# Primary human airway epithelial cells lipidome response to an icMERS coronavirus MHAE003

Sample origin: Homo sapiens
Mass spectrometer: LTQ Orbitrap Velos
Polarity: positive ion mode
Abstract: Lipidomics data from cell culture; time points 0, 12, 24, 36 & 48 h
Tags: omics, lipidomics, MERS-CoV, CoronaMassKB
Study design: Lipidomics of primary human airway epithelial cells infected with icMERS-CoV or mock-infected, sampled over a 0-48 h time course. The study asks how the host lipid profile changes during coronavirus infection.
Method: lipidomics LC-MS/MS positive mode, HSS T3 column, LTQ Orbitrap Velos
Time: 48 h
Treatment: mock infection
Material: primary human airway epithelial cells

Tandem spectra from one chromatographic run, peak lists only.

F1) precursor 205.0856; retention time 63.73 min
80.0602; 8
103.0897; 5
104.1408; 6
109.1324; 23
123.0681; 12
147.1239; 7
149.1517; 100
163.2033; 23
169.2085; 6
177.2026; 14
187.2350; 41

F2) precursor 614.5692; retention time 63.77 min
95.0855; 4
109.1006; 3
118.1223; 8
240.2672; 3
264.2674; 6
268.2986; 4
292.2999; 17
296.3304; 8
297.3341; 13
353.3930; 6
371.3716; 10
385.3860; 7
398.3998; 3
399.3999; 7
413.4184; 6
427.4304; 5
455.4716; 5
479.5378; 3
483.5360; 4
496.5451; 21
497.5484; 100
551.5941; 23

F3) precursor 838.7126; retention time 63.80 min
146.9815; 19
184.0731; 35
207.9978; 17
654.6146; 12
655.6191; 100
773.5402; 4
778.6025; 3
779.6116; 40

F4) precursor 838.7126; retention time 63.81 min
653.7838; 3
655.8335; 5
658.8982; 5
761.7566; 4
778.9919; 13
779.8734; 100
791.8237; 4
820.9662; 21

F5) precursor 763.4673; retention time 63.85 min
184.1614; 43
185.1557; 9
282.2032; 7
283.2473; 8
284.3382; 8
322.1970; 58
406.2874; 6
408.3683; 10
432.3424; 7
505.4424; 7
506.4385; 10
507.4328; 10
508.4329; 11
577.8242; 8
578.7502; 33
621.8644; 17
622.8922; 8
665.9158; 7
743.9335; 7
745.1091; 25
746.0648; 43
746.6902; 100

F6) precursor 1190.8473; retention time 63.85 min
377.8470; 40
586.6329; 17
588.4047; 15
594.8557; 16
604.6981; 19
611.0427; 11
673.9436; 11
680.4019; 17
685.6396; 54
686.9834; 100
702.9677; 17
703.9946; 12
704.9315; 35
732.7925; 13
866.9607; 19
938.8967; 11
1029.1959; 11
1084.2363; 13
1110.8467; 13
1144.1855; 36
1159.2771; 16
1173.3186; 81

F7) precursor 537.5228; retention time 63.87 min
155.1590; 7
165.1214; 4
183.1632; 5
225.2582; 25
263.3317; 18
280.7320; 12
281.3493; 60
282.1502; 9
297.3398; 20
477.7428; 3
495.7329; 3
501.7231; 7
504.2693; 20
508.7281; 11
509.7023; 13
518.6933; 16
520.0330; 100
520.8762; 3

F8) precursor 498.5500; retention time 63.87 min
212.2371; 3
213.2404; 3
240.2685; 32
241.2718; 33
242.2752; 3
244.2633; 4
245.2666; 4
268.2999; 44
269.3031; 58
270.3065; 6
272.2948; 5
273.2980; 6
296.3311; 24
297.3345; 42
298.3380; 5
300.3257; 3
301.3290; 4
325.3654; 4
353.3966; 3
479.5381; 43
480.5411; 12
498.5510; 100

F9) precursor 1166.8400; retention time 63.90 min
390.1298; 16
521.2377; 14
557.6636; 16
563.6352; 39
570.6945; 18
577.7371; 18
605.6937; 14
606.8192; 13
629.9601; 21
678.7340; 36
802.8352; 45
817.7042; 14
902.9724; 18
994.2375; 23
1005.1385; 51
1026.2448; 13
1032.1895; 19
1050.9805; 25
1107.9108; 12
1111.6157; 24
1135.1486; 23
1149.1412; 100

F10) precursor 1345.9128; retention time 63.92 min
313.3479; 57
510.3964; 42
512.7659; 37
580.7083; 30
699.7142; 44
741.9394; 31
770.7491; 50
783.4854; 35
794.6379; 34
804.0494; 92
901.6436; 24
945.1398; 31
1030.8098; 24
1086.1655; 36
1118.4088; 25
1198.4348; 31
1302.2667; 70
1303.1899; 31
1309.4924; 35
1311.3458; 25
1322.0039; 28
1328.0706; 100

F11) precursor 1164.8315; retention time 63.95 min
403.3886; 22
465.3939; 16
489.3354; 14
515.4938; 16
517.5272; 16
529.4576; 23
534.4346; 62
537.5686; 19
575.7247; 25
583.4000; 16
611.7165; 26
660.0126; 51
661.0673; 75
679.0265; 100
881.1594; 16
952.7356; 14
968.6627; 45
1002.3590; 49
1002.9841; 50
1130.4071; 50
1147.2047; 58
1148.5787; 25

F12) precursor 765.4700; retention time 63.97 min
322.2237; 21
323.2357; 19
324.2661; 20
388.9451; 8
390.7412; 51
391.7719; 31
407.6995; 100
409.6725; 90
411.1136; 8
464.5251; 7
579.9756; 8
623.4768; 10
641.0721; 22
641.8872; 8
667.8494; 22
701.2393; 9
703.5447; 9
709.8798; 8
719.9197; 8
747.4072; 23
748.2344; 52
748.8551; 83
